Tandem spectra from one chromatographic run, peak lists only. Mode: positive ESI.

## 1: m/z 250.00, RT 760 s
53.039: 33, 55.055: 34, 59.061: 50, 65.039: 51, 67.054: 34, 79.059: 53, 81.077: 41, 91.059: 100, 93.074: 40, 95.053: 48, 95.090: 35, 105.071: 39, 107.087: 56, 115.054: 51, 119.086: 32, 121.101: 35, 133.101: 48, 179.107: 35

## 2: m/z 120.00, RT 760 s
50.015: 30, 51.023: 40, 53.039: 34, 55.055: 81, 58.065: 56, 59.073: 41, 60.045: 72, 65.039: 46, 67.054: 56, 79.059: 58, 81.077: 42, 91.059: 100, 95.053: 39, 100.079: 28, 105.035: 66, 105.046: 28, 105.071: 42, 118.086: 30

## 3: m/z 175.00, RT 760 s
51.023: 16, 55.055: 65, 65.039: 30, 79.059: 16, 81.077: 18, 83.093: 100, 91.059: 35, 93.074: 19, 95.053: 17, 100.115: 58, 105.035: 19, 105.071: 26, 107.087: 20, 115.054: 15, 119.086: 17, 133.101: 24, 149.023: 59, 161.107: 26

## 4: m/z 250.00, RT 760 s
53.039: 32, 55.055: 35, 59.061: 52, 65.039: 48, 79.059: 53, 81.077: 41, 91.059: 100, 93.074: 40, 95.053: 45, 95.090: 36, 105.071: 41, 107.087: 58, 115.054: 50, 121.101: 33, 128.062: 33, 133.101: 49, 161.096: 34, 179.107: 41

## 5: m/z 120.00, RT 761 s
51.023: 36, 53.039: 35, 55.055: 79, 58.065: 59, 59.073: 46, 60.045: 76, 65.039: 49, 67.054: 54, 79.059: 60, 81.077: 41, 91.059: 100, 95.053: 39, 98.987: 26, 100.079: 27, 105.035: 55, 105.046: 28, 105.071: 41, 118.086: 34

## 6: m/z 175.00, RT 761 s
51.023: 14, 55.055: 65, 65.039: 26, 79.059: 14, 81.077: 17, 83.093: 100, 91.059: 31, 93.074: 19, 95.053: 14, 100.115: 56, 105.035: 14, 105.071: 24, 107.087: 19, 115.054: 12, 119.086: 15, 133.101: 23, 149.023: 40, 161.107: 26

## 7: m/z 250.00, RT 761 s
53.039: 37, 55.055: 37, 59.061: 55, 65.039: 54, 67.054: 34, 79.059: 49, 81.077: 44, 91.059: 100, 93.074: 41, 95.053: 48, 95.090: 38, 105.071: 40, 107.087: 54, 115.054: 49, 121.101: 35, 133.101: 50, 161.096: 36, 179.107: 45

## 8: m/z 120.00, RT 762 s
51.023: 31, 53.039: 33, 55.055: 80, 58.065: 66, 59.073: 43, 60.045: 76, 65.039: 49, 67.054: 58, 79.059: 61, 81.077: 45, 91.059: 100, 93.074: 25, 95.053: 42, 98.987: 32, 100.079: 27, 105.035: 43, 105.071: 44, 118.086: 33

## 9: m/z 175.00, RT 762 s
51.023: 11, 53.039: 12, 55.054: 64, 65.039: 21, 79.059: 13, 81.077: 14, 83.093: 100, 91.059: 27, 93.074: 15, 95.053: 13, 100.115: 60, 105.071: 20, 107.087: 16, 115.054: 12, 119.085: 13, 133.101: 18, 149.023: 28, 161.107: 22

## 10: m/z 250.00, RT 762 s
53.039: 37, 55.055: 37, 59.061: 47, 65.039: 50, 67.054: 37, 79.059: 53, 81.077: 46, 91.059: 100, 93.074: 40, 95.053: 48, 95.090: 35, 105.071: 40, 107.087: 54, 115.054: 51, 119.086: 33, 128.062: 32, 133.101: 46, 179.107: 37

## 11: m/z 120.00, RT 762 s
51.023: 27, 53.039: 31, 55.055: 75, 58.065: 62, 59.073: 46, 60.045: 64, 65.039: 45, 67.054: 57, 79.059: 58, 81.077: 43, 91.059: 100, 95.053: 37, 98.987: 31, 100.079: 28, 105.035: 29, 105.046: 25, 105.071: 43, 118.086: 36

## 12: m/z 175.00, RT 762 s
51.023: 10, 53.039: 11, 55.055: 64, 65.039: 20, 72.044: 12, 79.059: 12, 81.077: 15, 83.093: 100, 91.059: 25, 93.074: 15, 95.053: 12, 100.115: 56, 105.071: 20, 107.087: 15, 119.086: 12, 133.101: 15, 149.023: 21, 161.107: 19

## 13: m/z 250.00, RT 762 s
53.039: 37, 55.055: 37, 59.061: 51, 65.039: 49, 67.054: 36, 79.059: 54, 81.077: 45, 91.059: 100, 93.074: 38, 95.053: 48, 95.090: 39, 105.071: 39, 107.087: 51, 115.054: 54, 121.101: 34, 128.062: 32, 133.101: 43, 179.107: 33

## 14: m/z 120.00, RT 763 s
51.023: 30, 53.039: 35, 55.055: 83, 58.065: 62, 59.073: 44, 60.045: 79, 65.039: 48, 67.054: 61, 79.059: 63, 81.077: 42, 91.059: 100, 95.053: 42, 98.988: 35, 100.079: 28, 105.035: 25, 105.046: 26, 105.071: 43, 118.086: 34

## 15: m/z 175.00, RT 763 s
51.023: 11, 53.039: 10, 55.055: 62, 65.039: 18, 79.059: 13, 81.077: 14, 83.093: 100, 91.059: 27, 93.074: 17, 95.053: 11, 100.115: 57, 105.071: 18, 107.087: 15, 115.054: 11, 119.086: 14, 133.101: 14, 149.023: 17, 161.107: 21

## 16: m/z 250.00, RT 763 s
53.039: 35, 55.055: 40, 59.061: 47, 65.039: 49, 67.054: 37, 77.041: 33, 79.059: 53, 81.077: 46, 91.059: 100, 93.074: 36, 95.053: 49, 95.090: 40, 105.071: 41, 107.087: 46, 115.054: 53, 119.086: 36, 121.101: 34, 133.101: 39

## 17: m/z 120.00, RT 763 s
50.015: 26, 51.023: 30, 53.039: 35, 55.055: 86, 58.065: 60, 59.073: 46, 60.045: 84, 65.039: 49, 67.054: 63, 79.059: 66, 81.077: 48, 91.059: 100, 95.053: 39, 98.988: 43, 100.079: 31, 105.046: 25, 105.071: 43, 118.086: 39

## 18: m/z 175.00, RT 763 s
53.039: 12, 55.055: 61, 65.039: 19, 79.059: 13, 81.077: 15, 83.093: 100, 91.059: 25, 93.074: 14, 95.053: 14, 95.090: 12, 100.115: 52, 105.071: 17, 107.087: 16, 115.054: 11, 119.086: 14, 133.101: 14, 149.023: 13, 161.107: 21

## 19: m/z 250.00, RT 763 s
53.039: 36, 55.055: 39, 59.061: 44, 65.039: 50, 67.054: 40, 79.059: 55, 81.077: 46, 91.059: 100, 93.074: 35, 95.053: 48, 95.090: 38, 105.071: 37, 107.087: 46, 115.054: 51, 119.086: 32, 121.101: 31, 128.062: 34, 133.101: 35

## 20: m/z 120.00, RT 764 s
51.023: 25, 53.039: 32, 55.055: 84, 58.065: 62, 59.073: 48, 60.045: 84, 65.039: 49, 67.054: 65, 79.059: 65, 81.077: 43, 91.059: 100, 93.074: 22, 95.053: 39, 98.988: 45, 100.079: 29, 105.046: 26, 105.071: 44, 118.086: 37

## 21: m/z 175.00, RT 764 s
53.039: 12, 55.055: 68, 65.039: 19, 67.054: 11, 72.044: 11, 79.059: 13, 81.077: 18, 83.093: 100, 91.059: 26, 93.074: 14, 95.053: 13, 100.115: 58, 105.071: 20, 107.087: 15, 115.054: 13, 119.086: 14, 133.101: 13, 161.107: 23

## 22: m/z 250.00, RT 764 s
53.039: 38, 55.055: 40, 59.061: 47, 65.039: 49, 67.054: 41, 79.059: 52, 81.077: 44, 91.059: 100, 93.074: 38, 95.053: 55, 95.090: 42, 105.071: 37, 107.087: 46, 115.054: 51, 119.086: 35, 121.101: 35, 128.062: 35, 133.101: 36

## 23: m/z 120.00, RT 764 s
51.023: 24, 53.039: 34, 55.055: 86, 58.065: 62, 59.073: 46, 60.045: 77, 65.039: 47, 67.054: 70, 79.059: 67, 81.077: 45, 91.059: 100, 93.074: 24, 95.053: 41, 98.988: 46, 100.079: 29, 105.046: 25, 105.071: 41, 118.086: 34

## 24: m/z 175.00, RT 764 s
51.023: 11, 53.039: 12, 55.055: 63, 65.039: 19, 79.059: 15, 81.077: 17, 83.093: 100, 91.059: 26, 93.074: 15, 95.053: 13, 95.090: 12, 100.115: 60, 105.071: 19, 107.087: 14, 115.054: 13, 119.086: 15, 133.101: 13, 161.107: 24

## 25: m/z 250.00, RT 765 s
53.039: 36, 55.055: 43, 59.061: 47, 65.039: 50, 67.054: 45, 79.059: 56, 81.077: 48, 91.059: 100, 93.074: 37, 95.053: 53, 95.090: 44, 105.071: 38, 107.087: 42, 109.101: 35, 115.054: 54, 119.086: 35, 121.101: 35, 128.062: 34

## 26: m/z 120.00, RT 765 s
51.023: 21, 53.039: 32, 55.055: 78, 58.065: 58, 59.073: 39, 60.045: 78, 65.039: 49, 67.054: 68, 79.059: 65, 81.077: 43, 91.059: 100, 93.074: 24, 95.053: 37, 98.987: 40, 100.079: 30, 105.046: 26, 105.071: 42, 118.086: 34

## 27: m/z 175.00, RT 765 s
53.039: 12, 55.054: 62, 65.039: 19, 67.054: 11, 79.059: 16, 81.077: 19, 83.093: 100, 91.059: 28, 93.074: 17, 95.053: 16, 95.090: 13, 100.115: 60, 105.071: 19, 107.087: 14, 115.054: 13, 119.085: 15, 133.101: 13, 161.107: 26

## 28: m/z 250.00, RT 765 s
53.039: 37, 55.055: 43, 59.061: 49, 65.039: 49, 67.054: 45, 79.059: 59, 81.077: 53, 91.059: 100, 93.074: 37, 95.053: 53, 95.090: 50, 105.071: 40, 107.087: 45, 109.101: 38, 115.054: 52, 119.086: 36, 121.101: 37, 128.062: 37

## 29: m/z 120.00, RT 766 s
51.023: 19, 53.039: 33, 55.055: 78, 58.065: 54, 59.073: 39, 60.045: 75, 65.039: 48, 67.054: 69, 79.059: 65, 81.077: 45, 91.059: 100, 93.074: 25, 95.053: 39, 98.987: 42, 100.079: 27, 105.046: 25, 105.071: 41, 118.086: 33

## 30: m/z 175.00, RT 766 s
51.023: 11, 53.039: 12, 55.054: 62, 65.039: 18, 67.054: 12, 72.044: 11, 79.059: 16, 81.077: 21, 83.093: 100, 91.059: 25, 93.074: 16, 95.053: 14, 95.090: 14, 100.115: 57, 105.071: 18, 107.087: 16, 119.085: 13, 161.107: 25

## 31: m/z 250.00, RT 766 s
53.039: 41, 55.055: 51, 59.061: 50, 65.039: 49, 67.054: 47, 79.059: 58, 81.077: 58, 83.093: 34, 91.059: 100, 93.074: 38, 95.053: 50, 95.090: 57, 105.071: 37, 107.087: 46, 109.101: 35, 115.054: 49, 119.086: 34, 121.101: 40

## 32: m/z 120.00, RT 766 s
51.023: 23, 53.039: 33, 55.055: 83, 58.065: 57, 59.073: 41, 60.045: 73, 65.039: 48, 67.054: 67, 79.059: 64, 81.077: 44, 91.059: 100, 93.074: 25, 95.053: 34, 98.988: 39, 100.079: 24, 105.046: 22, 105.071: 39, 118.086: 30

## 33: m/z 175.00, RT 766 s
53.039: 14, 55.054: 67, 65.039: 19, 67.054: 15, 79.059: 19, 81.077: 25, 83.093: 100, 91.059: 27, 93.074: 18, 95.053: 17, 95.090: 15, 100.115: 57, 105.071: 19, 107.087: 16, 115.054: 12, 119.086: 14, 151.112: 13, 161.107: 25

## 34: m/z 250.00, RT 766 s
55.055: 58, 59.061: 44, 65.039: 50, 67.054: 52, 79.059: 61, 81.077: 66, 83.093: 44, 91.059: 100, 93.074: 46, 95.053: 52, 95.090: 65, 105.071: 36, 107.087: 51, 109.101: 37, 115.054: 53, 119.086: 36, 121.101: 45, 128.062: 36

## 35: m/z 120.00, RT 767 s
50.015: 21, 53.039: 28, 55.054: 70, 58.065: 42, 59.073: 29, 60.045: 66, 65.039: 48, 67.054: 63, 79.059: 61, 81.077: 41, 91.059: 100, 93.074: 24, 95.053: 36, 98.987: 32, 100.079: 25, 105.046: 22, 105.071: 39, 118.086: 26

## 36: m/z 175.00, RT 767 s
51.023: 12, 53.039: 13, 55.055: 64, 65.039: 17, 67.054: 14, 79.059: 18, 81.077: 23, 83.093: 100, 91.059: 26, 93.074: 19, 95.053: 16, 95.090: 15, 100.115: 57, 105.071: 18, 107.087: 16, 115.054: 11, 119.086: 13, 161.107: 22

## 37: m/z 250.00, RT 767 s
55.055: 77, 59.061: 47, 65.039: 49, 67.054: 59, 69.070: 48, 79.059: 67, 81.077: 87, 83.093: 69, 91.059: 100, 93.074: 53, 95.053: 55, 95.090: 90, 107.087: 68, 109.101: 45, 115.054: 51, 121.101: 64, 163.148: 46, 180.175: 66

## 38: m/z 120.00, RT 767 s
50.015: 24, 51.023: 24, 53.039: 30, 55.054: 76, 58.065: 51, 59.073: 34, 60.045: 65, 65.039: 45, 67.054: 68, 79.059: 64, 81.077: 43, 91.059: 100, 93.074: 24, 95.053: 39, 98.987: 32, 100.079: 25, 105.071: 42, 118.086: 27

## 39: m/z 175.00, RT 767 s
53.039: 12, 55.055: 65, 65.039: 18, 67.054: 13, 72.044: 11, 79.059: 19, 81.077: 22, 83.093: 100, 91.059: 26, 93.074: 18, 95.053: 15, 95.090: 17, 100.115: 52, 105.071: 17, 107.087: 17, 115.054: 12, 119.086: 14, 161.107: 19

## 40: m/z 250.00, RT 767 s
55.055: 77, 59.061: 46, 67.054: 63, 69.070: 48, 79.059: 67, 81.077: 99, 83.093: 87, 91.059: 100, 93.074: 54, 95.053: 56, 95.090: 95, 97.104: 48, 107.087: 75, 109.101: 48, 115.054: 47, 121.101: 72, 163.148: 61, 180.175: 86

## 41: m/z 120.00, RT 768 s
50.015: 24, 51.023: 25, 53.039: 30, 55.055: 83, 58.065: 44, 59.073: 29, 60.045: 71, 65.039: 50, 67.054: 70, 79.059: 70, 81.077: 41, 91.059: 100, 93.074: 24, 95.053: 37, 98.987: 34, 100.079: 28, 105.046: 24, 105.071: 43

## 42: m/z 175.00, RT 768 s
53.039: 13, 55.055: 66, 65.039: 17, 67.054: 14, 69.070: 13, 79.059: 18, 81.077: 25, 83.093: 100, 91.059: 27, 93.074: 19, 95.053: 15, 95.090: 17, 100.115: 52, 105.071: 17, 107.087: 17, 115.054: 14, 119.086: 13, 161.107: 17

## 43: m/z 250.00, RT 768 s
55.055: 86, 65.039: 48, 67.054: 63, 69.070: 43, 79.059: 68, 81.077: 98, 83.093: 81, 91.059: 100, 93.074: 54, 95.053: 50, 95.090: 93, 97.104: 50, 107.087: 72, 109.101: 43, 115.054: 51, 121.101: 73, 163.148: 61, 180.175: 84

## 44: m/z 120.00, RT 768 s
50.015: 23, 51.023: 24, 53.039: 31, 55.055: 71, 58.065: 44, 59.073: 33, 60.045: 66, 65.039: 48, 67.054: 68, 79.059: 65, 81.077: 40, 91.059: 100, 93.074: 24, 95.053: 34, 98.988: 34, 100.079: 25, 105.071: 41, 118.086: 29

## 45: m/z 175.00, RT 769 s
53.039: 12, 55.055: 62, 65.039: 18, 67.054: 14, 69.070: 12, 79.059: 16, 81.077: 22, 83.093: 100, 91.059: 33, 93.074: 18, 95.053: 14, 95.090: 17, 100.115: 53, 105.071: 18, 107.087: 17, 115.054: 13, 119.086: 13, 161.107: 15

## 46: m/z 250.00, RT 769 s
53.039: 44, 55.055: 90, 59.061: 42, 65.039: 52, 67.054: 58, 69.070: 47, 79.059: 75, 81.077: 91, 83.093: 75, 91.059: 100, 93.074: 53, 95.053: 56, 95.090: 88, 107.087: 72, 115.054: 48, 121.101: 66, 163.148: 54, 180.175: 74

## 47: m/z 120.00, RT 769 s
51.023: 21, 53.039: 30, 55.055: 69, 58.065: 42, 59.073: 29, 60.045: 57, 65.039: 44, 67.054: 60, 79.059: 58, 81.077: 38, 91.059: 100, 93.074: 24, 95.053: 34, 98.988: 33, 100.079: 25, 105.046: 25, 105.071: 40, 118.086: 24

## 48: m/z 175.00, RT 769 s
51.023: 12, 53.039: 13, 55.055: 68, 65.039: 25, 67.054: 16, 79.059: 16, 81.077: 22, 83.093: 100, 91.059: 44, 93.074: 18, 95.053: 15, 95.090: 17, 100.115: 53, 105.071: 19, 107.087: 17, 115.054: 14, 119.086: 14, 161.107: 12

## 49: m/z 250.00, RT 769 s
55.055: 74, 59.061: 42, 65.039: 52, 67.054: 54, 69.070: 46, 79.059: 63, 81.077: 81, 83.093: 63, 91.059: 100, 93.074: 47, 95.053: 49, 95.090: 78, 107.087: 64, 109.101: 42, 115.054: 51, 121.101: 61, 163.148: 45, 180.175: 70

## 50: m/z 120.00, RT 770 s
50.015: 23, 51.023: 24, 53.039: 30, 55.054: 77, 58.065: 44, 59.073: 31, 60.045: 66, 65.039: 51, 67.054: 61, 79.059: 65, 81.077: 40, 91.059: 100, 95.053: 34, 98.987: 29, 100.079: 24, 105.046: 25, 105.071: 41, 118.086: 25

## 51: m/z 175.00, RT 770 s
53.039: 12, 55.054: 65, 65.039: 25, 67.054: 13, 69.070: 12, 79.059: 16, 81.077: 22, 83.093: 100, 91.059: 59, 93.074: 17, 95.053: 13, 95.090: 15, 100.115: 55, 105.071: 18, 107.087: 15, 115.054: 12, 119.085: 14, 161.107: 11

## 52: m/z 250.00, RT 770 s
55.055: 75, 59.061: 46, 65.039: 58, 67.054: 54, 69.070: 43, 79.059: 64, 81.077: 86, 83.093: 60, 91.059: 100, 93.074: 46, 95.053: 53, 95.090: 77, 107.087: 65, 109.101: 41, 115.054: 54, 121.101: 58, 163.148: 41, 180.175: 57

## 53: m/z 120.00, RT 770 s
51.023: 24, 53.039: 31, 55.054: 74, 58.065: 48, 59.073: 39, 60.045: 58, 65.039: 50, 67.054: 62, 79.059: 65, 81.077: 39, 91.059: 100, 93.074: 23, 95.053: 33, 98.987: 32, 100.079: 24, 105.046: 24, 105.071: 38, 118.086: 28

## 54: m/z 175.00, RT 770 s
51.023: 10, 53.039: 12, 55.055: 63, 65.039: 31, 67.054: 15, 69.070: 11, 79.059: 16, 81.077: 20, 83.093: 100, 91.059: 78, 93.074: 17, 95.053: 14, 95.090: 16, 100.115: 56, 105.071: 18, 107.087: 17, 115.054: 13, 119.086: 15

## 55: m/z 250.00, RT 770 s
55.055: 70, 59.061: 48, 65.039: 51, 67.054: 47, 69.070: 48, 79.059: 60, 81.077: 78, 83.093: 51, 91.059: 100, 93.074: 45, 95.053: 51, 95.090: 71, 105.071: 39, 107.087: 59, 109.101: 40, 115.054: 51, 121.101: 50, 180.175: 41

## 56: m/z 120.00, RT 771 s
50.015: 25, 51.023: 29, 53.039: 29, 55.055: 84, 58.065: 43, 59.073: 34, 60.045: 68, 65.039: 52, 67.054: 60, 79.059: 61, 81.077: 41, 91.059: 100, 95.053: 34, 98.988: 31, 100.079: 29, 105.046: 22, 105.071: 38, 118.086: 25

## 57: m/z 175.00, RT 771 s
51.023: 11, 53.039: 12, 55.055: 62, 65.039: 35, 67.054: 14, 69.070: 10, 79.059: 16, 81.077: 20, 83.093: 100, 91.059: 99, 93.074: 16, 95.053: 14, 95.090: 16, 100.115: 53, 105.071: 19, 107.087: 15, 115.054: 13, 119.086: 14

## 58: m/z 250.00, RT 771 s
53.039: 40, 55.055: 69, 59.061: 49, 65.039: 57, 67.054: 47, 69.070: 46, 79.059: 62, 81.077: 72, 83.093: 47, 91.059: 100, 93.074: 40, 95.053: 51, 95.090: 60, 105.071: 37, 107.087: 51, 115.054: 52, 121.101: 49, 128.062: 37

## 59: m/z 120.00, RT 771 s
51.023: 24, 53.039: 30, 55.055: 79, 58.065: 51, 59.073: 37, 60.045: 65, 65.039: 53, 67.054: 60, 79.059: 60, 81.077: 38, 91.059: 100, 93.074: 22, 95.053: 34, 98.988: 30, 100.079: 21, 105.046: 22, 105.071: 38, 118.086: 27

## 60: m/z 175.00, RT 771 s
51.023: 12, 53.039: 12, 55.055: 62, 65.039: 37, 67.054: 15, 72.044: 10, 79.059: 15, 81.077: 19, 83.093: 89, 91.059: 100, 93.074: 15, 95.053: 13, 95.090: 16, 100.115: 47, 105.071: 17, 107.087: 13, 115.054: 11, 119.086: 14

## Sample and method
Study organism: Air samples (PM2.5)
Acquired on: Q Exactive HF-X
Material: PM2.5 air particulate
Extract: water (water-soluble organic compounds)
Project: MCOH LC-Orbitrap HRMS ESI+ WSOC Dataset
Tags: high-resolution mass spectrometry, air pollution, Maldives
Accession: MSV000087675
